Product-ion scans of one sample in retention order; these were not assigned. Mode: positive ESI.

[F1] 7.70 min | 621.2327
peakList:
  621.238: 32
  619.222: 30
  565.242: 45
  538.260: 100
  537.253: 37
  523.232: 37
  521.261: 56
  509.221: 30
  503.245: 57
  493.262: 63
  491.210: 45
  474.250: 28
  465.230: 33
  451.211: 76

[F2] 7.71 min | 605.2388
peakList:
  605.238: 100
  603.224: 44
  591.262: 14
  531.234: 18
  529.223: 39
  528.214: 23
  527.206: 18
  503.242: 16
  501.227: 76
  500.218: 59
  499.212: 20
  498.206: 26
  487.210: 14
  471.207: 15

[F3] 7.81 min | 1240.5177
peakList:
  1240.511: 17
  633.268: 10
  632.251: 24
  631.328: 8
  631.253: 100
  614.247: 7
  613.243: 13
  610.265: 7
  609.263: 9
  600.228: 7
  587.257: 11
  581.219: 9
  555.238: 12
  537.234: 11

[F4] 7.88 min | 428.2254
peakList:
  428.225: 100
  411.735: 5
  368.206: 5
  320.229: 7
  194.076: 5
  136.021: 8
  112.076: 6

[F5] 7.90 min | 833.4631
peakList:
  430.224: 10
  429.228: 23
  428.226: 100
  368.203: 5
  346.223: 4

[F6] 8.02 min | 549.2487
peakList:
  549.248: 100
  547.429: 8
  528.473: 9
  522.249: 9
  521.255: 25
  520.203: 23
  494.293: 8
  493.253: 9
  468.261: 8
  452.211: 9
  438.242: 16
  401.215: 8
  330.028: 9
  311.251: 8

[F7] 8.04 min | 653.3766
peakList:
  653.375: 100
  651.394: 12
  651.307: 9
  594.360: 26
  593.355: 55
  553.281: 7
  546.228: 6
  479.279: 20
  478.279: 31
  427.221: 6
  419.258: 21
  418.256: 57
  406.254: 8
  346.238: 10

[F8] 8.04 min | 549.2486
peakList:
  549.247: 100
  546.468: 6
  522.259: 9
  521.255: 15
  520.211: 9
  519.807: 9
  506.180: 6
  437.236: 7
  275.202: 5
  221.138: 8
  177.104: 11
  172.118: 8

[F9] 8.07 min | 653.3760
peakList:
  653.373: 100
  651.314: 18
  594.362: 17
  593.357: 40
  561.250: 10
  553.279: 9
  551.262: 7
  479.278: 10
  479.237: 11
  478.275: 16
  465.222: 7
  427.220: 8
  419.260: 7
  418.256: 37

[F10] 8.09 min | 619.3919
peakList:
  619.393: 100
  617.411: 34
  599.400: 11
  559.370: 46
  548.226: 10
  479.281: 12
  478.272: 26
  418.257: 44
  406.258: 18
  393.240: 37
  347.235: 12
  346.237: 14
  296.183: 11
  182.116: 12

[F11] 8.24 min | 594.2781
peakList:
  594.277: 98
  592.252: 14
  591.248: 19
  535.256: 12
  534.255: 38
  533.249: 100
  519.237: 13
  505.224: 18
  462.232: 12
  461.234: 23
  460.225: 14
  448.222: 12
  447.211: 25
  298.311: 28

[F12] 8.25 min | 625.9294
peakList:
  625.929: 100
  624.288: 17
  623.956: 35
  623.442: 23
  623.278: 31
  615.442: 24
  421.239: 19
  378.198: 16
  377.209: 24
  333.185: 34
  313.305: 23
  195.122: 27
  177.110: 73
  133.085: 77

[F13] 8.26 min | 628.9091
peakList:
  628.909: 100
  626.928: 23
  626.433: 16
  625.931: 23
  617.425: 13
  570.303: 11
  530.393: 11
  441.312: 15
  378.229: 17
  377.218: 13
  269.282: 12
  239.153: 13
  133.085: 33
  105.071: 19

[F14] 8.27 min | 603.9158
peakList:
  603.918: 100
  601.940: 19
  601.436: 23
  595.910: 21
  595.399: 20
  377.210: 24
  333.187: 31
  303.140: 19
  283.177: 21
  265.164: 20
  221.139: 29
  195.122: 19
  177.110: 47
  133.085: 40

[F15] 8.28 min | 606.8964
peakList:
  606.895: 100
  604.413: 16
  603.919: 32
  595.897: 12
  595.393: 13
  421.234: 9
  377.215: 10
  333.187: 10
  313.301: 10
  289.161: 11
  283.178: 10
  265.164: 12
  177.110: 22
  133.085: 22

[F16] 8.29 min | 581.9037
peakList:
  581.905: 91
  579.420: 51
  573.884: 27
  571.415: 45
  570.908: 43
  549.245: 38
  471.324: 27
  461.256: 27
  398.285: 26
  377.214: 37
  283.176: 28
  221.138: 55
  177.110: 91
  133.085: 100

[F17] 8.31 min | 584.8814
peakList:
  584.881: 100
  582.909: 13
  582.405: 23
  582.271: 11
  581.903: 25
  573.388: 22
  461.765: 10
  422.242: 10
  421.260: 11
  377.215: 14
  333.186: 12
  283.173: 10
  177.110: 19
  133.086: 24

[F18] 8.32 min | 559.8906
peakList:
  559.890: 100
  557.414: 25
  557.248: 68
  552.379: 32
  551.875: 28
  551.374: 42
  377.203: 21
  357.332: 21
  283.173: 40
  254.138: 39
  232.127: 21
  221.140: 20
  177.110: 47
  133.086: 28

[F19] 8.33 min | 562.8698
peakList:
  562.869: 100
  560.892: 19
  560.391: 26
  559.892: 20
  551.878: 22
  533.258: 11
  485.367: 11
  439.250: 13
  377.220: 12
  333.189: 16
  221.137: 18
  177.111: 38
  169.188: 10
  166.086: 18

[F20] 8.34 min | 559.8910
peakList:
  559.887: 100
  558.252: 35
  557.911: 21
  557.409: 24
  557.251: 54
  552.379: 18
  551.880: 19
  551.376: 49
  548.902: 35
  439.252: 26
  333.182: 22
  232.130: 25
  177.112: 38
  133.085: 45

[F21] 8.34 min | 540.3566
peakList:
  540.355: 37
  538.378: 6
  538.279: 28
  537.877: 11
  537.276: 100
  536.272: 9
  530.364: 4
  529.866: 5
  529.366: 10
  509.284: 8
  436.256: 3
  177.111: 9
  133.085: 3

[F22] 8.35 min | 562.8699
peakList:
  562.868: 100
  561.128: 11
  560.897: 13
  560.388: 19
  560.127: 11
  559.896: 10
  551.884: 12
  533.252: 32
  439.248: 10
  378.214: 10
  333.189: 10
  232.127: 12
  221.137: 10
  177.108: 14

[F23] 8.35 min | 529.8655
peakList:
  527.389: 43
  507.276: 76
  505.238: 40
  447.220: 72
  406.743: 68
  313.309: 65
  239.150: 59
  221.142: 89
  199.120: 56
  199.089: 54
  195.125: 39
  178.115: 47
  177.111: 97
  133.085: 100

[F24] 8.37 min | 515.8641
peakList:
  513.883: 26
  507.852: 26
  507.349: 94
  504.868: 29
  481.254: 23
  395.727: 41
  395.225: 39
  377.215: 42
  357.335: 29
  333.189: 31
  313.310: 43
  289.164: 24
  177.111: 100
  133.087: 54

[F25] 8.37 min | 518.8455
peakList:
  518.843: 100
  517.333: 20
  516.864: 15
  516.326: 40
  515.837: 14
  508.349: 17
  507.845: 19
  507.350: 31
  457.309: 24
  456.302: 17
  377.213: 28
  188.102: 15
  177.111: 50
  133.085: 32

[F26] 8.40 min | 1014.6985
peakList:
  1014.698: 100
  1012.740: 9
  1010.755: 11
  1009.744: 10
  603.291: 12
  535.265: 20
  334.247: 10
  134.088: 12

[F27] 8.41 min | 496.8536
peakList:
  494.559: 63
  494.351: 68
  493.846: 38
  486.341: 51
  485.841: 94
  485.336: 86
  481.263: 100
  377.211: 49
  373.718: 76
  373.209: 58
  313.307: 61
  188.101: 43
  177.109: 75
  133.084: 88

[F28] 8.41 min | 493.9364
peakList:
  493.933: 45
  485.921: 54
  485.421: 100
  483.442: 23
  482.944: 23
  481.344: 29
  373.276: 42
  276.201: 17
  221.176: 18
  210.153: 20
  188.136: 20
  177.142: 56
  144.102: 23
  133.109: 37

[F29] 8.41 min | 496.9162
peakList:
  496.915: 100
  494.433: 13
  485.923: 20
  485.422: 22
  481.346: 14
  421.314: 9
  377.276: 9
  373.276: 17
  333.243: 10
  232.162: 8
  210.154: 9
  177.144: 16
  155.119: 8
  133.108: 18

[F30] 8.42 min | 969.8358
peakList:
  969.838: 100
  968.050: 2
  967.893: 5
  967.780: 2
  966.881: 13
  966.811: 4
  965.888: 20
  965.776: 3
  964.882: 8
  177.139: 7
  175.123: 3
  134.112: 2
  133.111: 7

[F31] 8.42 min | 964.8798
peakList:
  964.880: 100
  947.856: 5
  595.438: 5
  313.320: 5
  221.177: 5
  179.156: 5
  178.147: 7
  177.144: 8
  173.147: 6
  161.146: 8
  159.124: 6
  141.187: 7
  133.109: 34
  117.111: 13

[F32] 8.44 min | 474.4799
peakList:
  474.479: 100
  471.998: 12
  463.486: 32
  419.372: 10
  375.326: 11
  352.327: 9
  351.822: 12
  351.320: 17
  333.309: 10
  221.211: 9
  188.168: 11
  177.173: 21
  166.145: 10
  133.130: 14

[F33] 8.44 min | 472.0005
peakList:
  471.998: 48
  463.987: 62
  463.484: 100
  437.388: 47
  351.817: 45
  351.320: 53
  344.375: 43
  333.304: 27
  232.208: 39
  221.217: 34
  188.170: 58
  177.171: 71
  166.146: 56
  133.130: 64

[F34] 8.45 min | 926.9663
peakList:
  926.965: 100
  925.352: 3
  925.231: 4
  924.356: 3
  924.021: 7
  923.336: 6
  923.012: 14
  922.912: 4
  922.327: 8
  922.014: 3
  326.369: 3
  313.378: 3
  175.157: 2
  133.130: 6

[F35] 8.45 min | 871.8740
peakList:
  871.869: 92
  869.768: 9
  595.492: 6
  594.625: 5
  594.483: 52
  593.481: 100
  593.354: 5
  592.471: 42
  579.419: 5
  539.496: 6
  535.442: 6
  534.437: 21
  533.438: 71
  459.375: 7

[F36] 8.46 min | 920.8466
peakList:
  920.846: 100
  917.803: 6
  904.810: 7
  678.104: 4
  609.418: 5
  566.375: 4
  535.353: 5
  489.501: 5
  177.141: 16
  175.126: 5
  161.139: 4
  133.110: 26
  117.112: 8
  89.076: 6

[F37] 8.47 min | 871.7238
peakList:
  871.726: 59
  682.492: 6
  643.558: 6
  613.269: 5
  595.382: 7
  594.381: 33
  593.377: 100
  592.368: 53
  565.379: 5
  535.348: 9
  534.346: 15
  533.345: 49
  405.302: 5
  133.107: 8

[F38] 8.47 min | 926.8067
peakList:
  926.807: 100
  924.173: 9
  923.829: 7
  923.173: 17
  922.848: 14
  922.170: 21
  619.960: 8
  313.330: 13
  227.119: 9

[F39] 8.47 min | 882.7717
peakList:
  882.772: 100
  879.825: 4
  878.830: 6
  877.824: 3
  825.679: 2
  732.864: 2
  593.360: 2
  591.382: 2
  575.361: 3
  569.403: 2
  543.354: 2
  473.301: 2
  418.383: 2
  177.147: 1

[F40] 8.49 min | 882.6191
peakList:
  882.620: 100
  881.112: 2
  880.627: 2
  879.668: 6
  879.600: 2
  878.673: 5
  877.663: 2
  825.515: 3
  591.255: 3
  494.570: 2
  133.084: 3

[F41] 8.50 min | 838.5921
peakList:
  838.595: 100
  835.635: 4
  835.528: 3
  834.638: 5
  818.605: 2
  661.417: 2
  615.562: 2
  331.278: 4
  325.111: 2
  313.272: 2
  142.981: 2
  133.084: 3

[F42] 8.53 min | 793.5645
peakList:
  793.565: 100
  791.618: 2
  791.534: 1
  790.613: 2
  789.614: 5
  772.582: 1
  611.402: 1
  357.195: 1
  313.262: 1
  275.229: 1
  222.188: 1
  184.073: 3
  133.084: 2
  125.012: 1

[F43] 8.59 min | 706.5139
peakList:
  706.513: 100
  703.557: 2
  702.571: 2
  686.538: 1
  685.534: 1

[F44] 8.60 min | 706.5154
peakList:
  706.516: 100
  704.611: 2
  703.566: 2
  702.571: 2
  702.512: 1
  692.215: 1
  685.518: 2
  645.435: 1
  628.396: 1

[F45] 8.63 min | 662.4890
peakList:
  662.488: 100
  660.531: 3
  660.399: 3
  659.546: 3
  659.502: 3
  658.726: 2
  658.532: 3
  654.450: 2
  642.518: 2
  606.270: 3
  551.263: 5
  550.253: 2
  536.756: 3
  276.244: 2

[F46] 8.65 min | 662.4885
peakList:
  662.487: 100
  660.515: 2
  659.507: 3
  659.392: 2
  591.248: 3

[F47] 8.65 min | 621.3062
peakList:
  621.306: 100
  619.464: 6
  619.254: 40
  618.464: 24
  617.462: 5
  560.240: 5
  537.280: 10
  536.271: 39
  535.270: 100
  517.259: 7
  506.229: 6
  489.265: 6
  449.225: 5
  447.220: 5

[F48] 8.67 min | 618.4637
peakList:
  618.462: 18
  536.273: 27
  535.269: 100
  533.253: 4
  517.258: 4
  507.273: 4
  506.230: 4
  489.264: 4
  447.216: 5

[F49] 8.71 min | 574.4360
peakList:
  574.436: 100
  554.206: 15
  349.241: 22
  215.127: 16

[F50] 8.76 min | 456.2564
peakList:
  456.257: 100
  453.422: 4
  396.233: 6
  375.246: 4
  136.027: 4
  112.077: 5

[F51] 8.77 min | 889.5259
peakList:
  887.570: 16
  886.550: 5
  885.559: 4
  828.543: 3
  609.263: 4
  575.268: 4
  549.254: 4
  459.255: 5
  458.254: 12
  457.260: 31
  456.258: 100
  396.232: 4
  374.254: 4
  304.266: 3

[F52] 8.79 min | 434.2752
peakList:
  434.273: 18
  392.260: 22
  386.275: 53
  376.250: 19
  375.260: 16
  374.255: 100
  344.264: 19
  326.248: 12
  196.047: 20
  179.017: 12
  136.026: 16
  118.999: 15
  112.077: 17
  109.102: 14

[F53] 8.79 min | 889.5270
peakList:
  887.568: 80
  886.564: 19
  885.554: 22
  611.271: 9
  610.283: 11
  583.258: 11
  576.262: 11
  575.268: 15
  539.237: 17
  515.243: 22
  458.256: 15
  457.260: 16
  456.257: 100
  264.967: 9

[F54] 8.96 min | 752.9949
peakList:
  752.991: 100
  751.013: 20
  750.517: 29
  750.014: 37
  510.492: 10
  422.247: 13
  392.309: 11
  360.330: 11
  298.161: 11
  243.115: 12
  221.136: 16
  177.110: 19
  133.087: 13
  109.104: 10

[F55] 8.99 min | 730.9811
peakList:
  730.979: 100
  729.006: 21
  728.501: 43
  727.996: 36
  727.937: 9
  465.259: 8
  377.215: 11
  333.185: 10
  283.178: 11
  178.118: 8
  177.113: 16
  161.116: 8
  144.073: 11
  133.083: 22

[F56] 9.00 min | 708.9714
peakList:
  708.966: 100
  706.993: 11
  706.866: 8
  706.495: 23
  705.984: 27
  697.974: 17
  377.215: 8
  333.189: 11
  313.266: 10
  283.169: 12
  221.141: 8
  177.112: 10
  144.077: 9
  133.085: 20

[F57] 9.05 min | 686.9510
peakList:
  686.951: 100
  684.975: 24
  684.471: 35
  683.969: 56
  613.335: 4
  377.207: 4
  333.185: 5
  283.176: 4
  221.136: 5
  177.112: 21
  166.088: 4
  144.075: 4
  134.093: 4
  133.085: 14

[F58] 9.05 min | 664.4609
peakList:
  662.464: 100
  661.952: 66
  661.387: 44
  568.364: 33
  377.212: 42
  341.342: 75
  328.210: 34
  283.170: 67
  211.118: 30
  177.113: 55
  166.084: 50
  155.098: 34
  134.089: 42
  133.088: 87

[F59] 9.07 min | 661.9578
peakList:
  661.959: 100
  659.982: 40
  659.479: 40
  653.944: 19
  653.442: 15
  651.963: 9
  651.468: 11
  650.964: 16
  377.214: 12
  283.173: 13
  221.137: 20
  177.111: 29
  144.077: 12
  133.085: 42

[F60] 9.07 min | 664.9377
peakList:
  664.936: 100
  662.962: 24
  662.458: 54
  661.958: 53
  653.942: 6
  653.443: 8
  421.238: 6
  377.214: 7
  333.186: 6
  283.172: 6
  221.136: 7
  177.112: 10
  144.075: 7
  133.085: 12

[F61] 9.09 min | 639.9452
peakList:
  639.945: 72
  638.347: 100
  637.968: 34
  637.467: 25
  631.932: 11
  631.429: 13
  629.456: 13
  628.949: 6
  377.212: 10
  333.184: 6
  283.175: 8
  221.139: 8
  177.111: 16
  133.085: 39

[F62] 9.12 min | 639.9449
peakList:
  639.945: 100
  638.345: 42
  637.969: 31
  637.463: 30
  632.430: 7
  631.929: 25
  631.432: 16
  629.449: 12
  628.956: 12
  377.212: 8
  283.173: 8
  177.112: 17
  144.074: 14
  133.086: 26

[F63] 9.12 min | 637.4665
peakList:
  637.467: 64
  631.430: 21
  629.954: 21
  629.451: 23
  628.944: 18
  421.241: 26
  385.366: 17
  377.210: 17
  333.183: 18
  283.175: 20
  221.138: 17
  177.111: 74
  133.087: 100
  90.063: 18

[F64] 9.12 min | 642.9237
peakList:
  642.922: 100
  640.949: 37
  640.446: 40
  640.347: 6
  639.944: 57
  639.349: 10
  632.431: 6
  631.929: 8
  631.433: 17
  283.174: 6
  254.145: 9
  221.140: 6
  177.111: 19
  133.085: 14

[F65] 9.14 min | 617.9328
peakList:
  617.932: 100
  615.954: 23
  615.455: 19
  609.921: 11
  609.419: 17
  607.442: 9
  606.943: 12
  377.213: 4
  333.185: 6
  221.139: 5
  177.111: 15
  166.089: 4
  144.074: 5
  133.086: 21

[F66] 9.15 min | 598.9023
peakList:
  598.898: 100
  596.921: 19
  596.420: 33
  595.917: 45
  588.414: 5
  587.905: 10
  587.403: 10
  421.244: 5
  341.342: 6
  298.166: 5
  254.142: 4
  221.140: 8
  177.112: 9
  133.086: 12

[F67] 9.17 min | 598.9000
peakList:
  598.899: 100
  596.925: 19
  596.423: 35
  595.919: 51
  588.907: 4
  588.409: 11
  587.909: 9
  587.407: 16
  461.767: 4
  377.213: 4
  221.137: 4
  177.111: 7
  144.077: 4
  133.085: 7

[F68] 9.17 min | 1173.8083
peakList:
  1173.808: 100
  1171.078: 8
  1170.863: 13
  1169.862: 12
  1168.873: 5
  599.429: 7
  536.275: 6
  341.324: 7
  222.138: 7
  177.113: 10
  133.085: 12
  131.067: 7
  117.089: 12

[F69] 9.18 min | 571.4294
peakList:
  571.430: 67
  566.398: 20
  565.897: 43
  565.392: 100
  563.917: 25
  563.417: 35
  562.914: 74
  439.254: 16
  341.340: 19
  333.188: 15
  254.143: 16
  221.137: 22
  177.111: 33
  133.086: 68

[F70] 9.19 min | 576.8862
peakList:
  576.886: 100
  574.908: 13
  574.408: 34
  573.906: 36
  569.312: 4
  566.396: 9
  565.894: 16
  565.392: 13
  439.754: 5
  439.251: 5
  254.142: 3
  221.137: 3
  177.111: 7
  133.085: 8

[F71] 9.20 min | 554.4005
peakList:
  552.896: 33
  552.392: 86
  551.890: 82
  543.882: 55
  543.380: 85
  421.241: 26
  385.368: 27
  253.292: 26
  243.147: 42
  221.135: 67
  210.113: 32
  177.112: 100
  144.079: 41
  133.086: 91

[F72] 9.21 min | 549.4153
peakList:
  549.413: 39
  543.879: 46
  543.378: 100
  541.902: 10
  541.402: 33
  540.901: 52
  417.241: 27
  406.248: 11
  385.364: 11
  341.340: 12
  221.137: 11
  188.102: 14
  177.111: 32
  133.085: 30

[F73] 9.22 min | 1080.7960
peakList:
  1080.797: 100
  399.252: 5
  265.169: 5
  254.288: 7
  239.145: 5
  211.207: 5
  203.139: 5
  178.116: 12
  177.111: 27
  169.195: 8
  134.090: 10
  133.085: 42
  131.072: 9
  117.090: 11

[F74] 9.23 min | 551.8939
peakList:
  551.892: 100
  549.915: 12
  549.416: 16
  544.382: 12
  543.882: 46
  543.380: 65
  541.904: 12
  541.404: 14
  540.902: 20
  525.288: 7
  417.238: 14
  254.142: 7
  177.111: 21
  133.086: 22

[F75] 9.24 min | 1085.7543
peakList:
  1085.751: 100
  1083.815: 4
  1083.320: 4
  1082.805: 15
  1082.715: 3
  1081.805: 18
  1080.795: 9
  397.133: 3
  221.139: 3
  177.111: 7
  169.195: 3
  133.087: 4
  117.089: 6
  89.083: 3

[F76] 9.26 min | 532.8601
peakList:
  532.860: 100
  530.880: 10
  530.380: 25
  529.881: 16
  525.286: 7
  522.368: 8
  521.868: 31
  521.366: 23
  395.726: 8
  395.226: 13
  254.142: 6
  210.114: 6
  177.112: 5
  133.085: 7

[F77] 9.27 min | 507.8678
peakList:
  507.867: 51
  499.854: 37
  499.354: 100
  496.875: 34
  481.262: 19
  373.711: 15
  373.212: 48
  341.342: 12
  254.141: 22
  232.130: 25
  210.115: 13
  177.112: 42
  166.090: 18
  133.085: 40

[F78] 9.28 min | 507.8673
peakList:
  507.866: 52
  500.358: 15
  499.854: 60
  499.353: 100
  497.373: 15
  496.875: 32
  481.261: 14
  373.713: 21
  373.211: 45
  362.218: 15
  210.114: 19
  188.103: 15
  177.112: 28
  133.086: 34

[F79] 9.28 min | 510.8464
peakList:
  510.846: 100
  508.368: 15
  507.865: 13
  500.356: 7
  499.854: 29
  499.353: 23
  373.714: 16
  373.213: 16
  232.129: 9
  210.116: 6
  188.102: 7
  177.112: 6
  166.090: 11
  133.085: 8

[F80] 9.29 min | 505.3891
peakList:
  500.357: 17
  499.857: 55
  499.353: 100
  497.378: 30
  496.877: 50
  481.262: 25
  421.238: 16
  373.714: 26
  373.214: 59
  362.222: 22
  232.127: 27
  188.102: 24
  177.111: 35
  133.086: 61

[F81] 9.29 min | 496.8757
peakList:
  494.566: 31
  459.276: 23
  397.241: 13
  377.213: 19
  362.221: 14
  333.183: 14
  265.164: 21
  253.283: 16
  239.143: 15
  221.137: 17
  210.113: 21
  177.111: 100
  169.194: 17
  133.085: 64

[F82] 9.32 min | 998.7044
peakList:
  998.703: 100
  996.747: 8
  995.754: 12
  994.744: 15
  993.741: 15
  277.093: 5
  165.105: 8
  133.087: 8

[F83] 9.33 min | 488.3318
peakList:
  488.330: 100
  485.853: 7
  481.259: 14
  478.339: 7
  477.842: 14
  477.340: 25
  351.702: 8
  351.198: 28
  232.130: 10
  210.114: 8
  188.102: 10
  177.110: 17
  166.088: 7
  133.085: 8

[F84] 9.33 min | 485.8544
peakList:
  485.853: 41
  481.262: 51
  477.840: 53
  477.339: 100
  437.235: 21
  351.700: 33
  351.200: 63
  340.208: 19
  232.127: 42
  210.115: 29
  188.103: 33
  177.111: 46
  166.088: 17
  133.085: 60

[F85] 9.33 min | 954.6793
peakList:
  954.678: 100
  952.742: 4
  951.723: 5
  951.642: 2
  950.726: 12
  950.520: 2
  949.791: 1
  949.729: 5
  597.159: 1
  335.254: 2
  269.164: 2
  135.087: 2
  134.089: 2
  133.086: 3

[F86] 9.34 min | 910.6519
peakList:
  910.652: 100
  907.695: 3
  906.701: 8
  905.701: 1

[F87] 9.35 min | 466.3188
peakList:
  466.316: 100
  463.816: 6
  456.324: 7
  455.826: 8
  455.327: 19
  437.237: 9
  427.304: 6
  377.210: 8
  329.686: 7
  329.187: 32
  283.171: 6
  177.110: 20
  166.087: 8
  155.095: 5

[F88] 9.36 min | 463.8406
peakList:
  455.827: 71
  455.329: 83
  455.288: 64
  437.233: 100
  341.337: 48
  336.254: 48
  329.685: 48
  329.185: 60
  254.140: 70
  232.126: 47
  188.100: 50
  177.111: 74
  166.091: 43
  133.086: 86

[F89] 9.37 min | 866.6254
peakList:
  866.625: 100
  863.677: 3
  862.671: 6
  593.275: 8
  592.266: 4
  533.252: 5

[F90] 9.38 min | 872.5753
peakList:
  872.575: 50
  869.634: 3
  868.631: 7
  613.476: 4
  595.280: 6
  594.277: 37
  593.275: 100
  592.266: 33
  535.259: 5
  534.256: 20
  533.253: 33

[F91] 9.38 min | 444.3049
peakList:
  444.303: 100
  439.733: 8
  437.232: 9
  433.809: 8
  393.192: 6
  377.215: 11
  307.179: 9
  283.173: 8
  165.072: 9
  155.177: 11

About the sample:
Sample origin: Alcyonacea (coral)
Acquired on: maXis 4G
Preparation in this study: Extracts analysed on a maXis 4G Q-TOF mass spectrometer.
Method: maXis 4G, LC-MS/MS
Material: coral extract
Dataset: SIO coral
Keywords: coral
Accession: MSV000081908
